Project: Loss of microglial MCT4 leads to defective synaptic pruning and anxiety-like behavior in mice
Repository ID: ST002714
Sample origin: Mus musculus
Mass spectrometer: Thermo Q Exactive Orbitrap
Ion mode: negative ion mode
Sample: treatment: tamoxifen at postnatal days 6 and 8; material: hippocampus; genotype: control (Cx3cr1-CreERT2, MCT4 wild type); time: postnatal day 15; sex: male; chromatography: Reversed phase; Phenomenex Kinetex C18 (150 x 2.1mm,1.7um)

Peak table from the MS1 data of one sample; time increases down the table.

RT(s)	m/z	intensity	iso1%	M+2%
101	192.928	4.8e4	-	-
101	271.155	3.6e4	-	-
101	91.930	3.6e4	-	-
101	256.959	3.5e4	-	-
101	170.081	3.4e4	-	-
101	107.925	2.3e4	-	-
101	242.943	2.1e4	-	-
101	318.929	1.9e4	-	-
101	132.055	1.7e4	-	-
101	287.150	1.5e4	-	-
101	130.040	1.5e4	-	-
101	90.922	1.4e4	-	-
101	242.911	1.4e4	-	-
101	274.932	1.3e4	-	-
101	341.893	1.2e4	-	-
101	327.878	1.1e4	-	-
101	378.949	1.1e4	-	-
101	107.035	1.0e4	-	-
101	65.997	9.9e3	-	-
101	118.040	9.6e3	-	-
101	240.981	8.9e3	-	-
101	302.952	8.7e3	-	-
101	355.909	8.4e3	-	-
101	145.051	8.4e3	-	-
101	188.962	7.3e3	-	-
101	246.887	6.4e3	-	-
101	210.937	6.4e3	-	-
101	244.907	5.8e3	-	-
101	121.050	5.6e3	-	-
101	166.923	5.5e3	-	-
101	96.055	5.1e3	-	-
101	130.956	4.9e3	-	-
101	260.916	4.8e3	-	-
102	243.909	6.2e4	-	-
102	134.006	5.5e4	-	-
102	157.086	5.4e4	-	-
102	160.934	4.5e4	-	-
102	192.964	3.7e4	-	-
102	92.927	2.5e4	-	-
102	215.011	1.7e4	-	-
102	105.044	1.6e4	-	-
102	159.938	1.3e4	-	-
102	275.929	1.2e4	-	-
102	379.946	1.2e4	-	-
102	283.155	1.1e4	-	-
102	238.912	1.1e4	-	-
102	273.134	1.0e4	-	-
102	261.914	9.1e3	-	-
102	217.013	8.7e3	-	-
102	216.991	7.9e3	-	-
102	356.906	7.5e3	-	-
102	204.983	7.0e3	-	-
102	313.862	5.9e3	-	-
102	340.895	5.8e3	-	-
102	311.896	5.3e3	-	-
102	159.101	8.3e4	-	-
102	245.139	8.3e4	-	-
102	115.919	6.0e4	-	-
102	173.117	5.9e4	10	-
102	183.102	5.0e4	-	-
102	133.051	2.3e4	-	-
102	201.112	2.0e4	-	-
102	125.096	1.9e4	-	-
102	297.170	1.7e4	-	-
102	194.923	1.7e4	-	-
102	301.165	1.7e4	-	-
102	288.947	1.4e4	-	-
102	187.097	1.2e4	-	-
102	199.097	1.2e4	-	-
102	243.123	1.1e4	-	-
102	155.106	8.6e3	-	-
102	257.139	8.4e3	-	-
102	211.097	7.1e3	-	-
102	142.050	7.0e3	-	-
102	104.927	6.9e3	-	-
102	229.108	6.1e3	-	-
102	299.150	6.0e3	-	-
102	194.988	5.8e3	-	-
102	175.951	5.5e3	-	-
102	138.018	5.3e3	-	-
102	232.869	5.0e3	-	-
102	317.976	5.0e3	-	-
103	229.144	4.3e4	-	-
103	227.128	2.6e4	-	-
103	153.091	5.8e3	-	-
104	234.064	5.9e4	-	-
104	244.997	2.4e4	-	-
104	225.113	1.4e4	-	-
104	239.128	6.5e3	-	-
104	227.041	9.6e4	-	-
104	241.573	7.6e4	-	-
104	213.025	5.0e4	-	-
104	167.019	4.6e4	-	-
104	247.072	3.2e4	-	-
104	116.933	2.5e4	-	-
104	202.090	2.0e4	-	-
104	193.089	1.7e4	-	-
104	228.040	1.4e4	-	-
105	497.167	9.8e4	-	-
105	249.077	8.5e4	-	-
